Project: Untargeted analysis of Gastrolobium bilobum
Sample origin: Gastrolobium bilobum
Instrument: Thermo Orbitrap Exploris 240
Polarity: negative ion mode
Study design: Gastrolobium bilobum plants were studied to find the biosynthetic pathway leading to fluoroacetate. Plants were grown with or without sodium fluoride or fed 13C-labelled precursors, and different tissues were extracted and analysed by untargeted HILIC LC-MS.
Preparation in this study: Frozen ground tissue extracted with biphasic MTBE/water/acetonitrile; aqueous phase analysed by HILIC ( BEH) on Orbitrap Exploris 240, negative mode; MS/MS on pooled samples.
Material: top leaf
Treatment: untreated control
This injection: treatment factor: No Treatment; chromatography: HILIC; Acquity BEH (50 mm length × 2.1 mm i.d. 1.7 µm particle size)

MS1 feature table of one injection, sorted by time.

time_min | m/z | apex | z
2.10 | 305.013 | 2.0e5 | -
2.10 | 601.159 | 1.7e5 | -
2.10 | 547.188 | 1.2e5 | -
2.10 | 523.089 | 1.2e5 | -
2.10 | 414.011 | 8.7e4 | -
2.10 | 163.025 | 8.3e4 | -
2.10 | 288.955 | 2.9e5 | -
2.10 | 346.978 | 6.6e4 | -
2.10 | 134.865 | 4.5e5 | -
2.10 | 505.177 | 3.6e5 | 1
2.10 | 329.990 | 7.6e4 | -
2.11 | 327.031 | 2.9e5 | -
2.11 | 136.863 | 1.9e5 | -
2.11 | 395.018 | 8.5e4 | -
2.11 | 313.114 | 8.5e4 | -
2.11 | 365.072 | 8.2e4 | -
2.11 | 319.065 | 7.3e4 | -
2.11 | 367.907 | 6.5e4 | -
2.11 | 281.088 | 1.3e5 | -
2.11 | 359.120 | 1.3e5 | -
2.11 | 207.051 | 1.2e5 | -
2.11 | 358.968 | 5.3e4 | -
2.11 | 174.956 | 5.2e4 | -
2.11 | 371.120 | 2.0e5 | -
2.11 | 399.972 | 1.5e5 | -
2.11 | 290.981 | 1.3e5 | -
2.11 | 213.049 | 2.0e5 | -
2.11 | 225.062 | 1.6e5 | -
2.11 | 359.107 | 1.4e5 | -
2.12 | 145.062 | 4.6e5 | -
2.12 | 289.040 | 7.6e4 | -
2.12 | 281.037 | 6.5e4 | -
2.12 | 356.049 | 5.5e4 | -
2.12 | 132.868 | 5.1e5 | -
2.12 | 68.996 | 9.3e4 | -
2.12 | 128.960 | 7.4e4 | -
2.12 | 407.106 | 7.1e4 | -
2.12 | 473.089 | 6.9e4 | -
2.12 | 201.002 | 5.8e4 | -
2.12 | 276.034 | 6.2e5 | 1
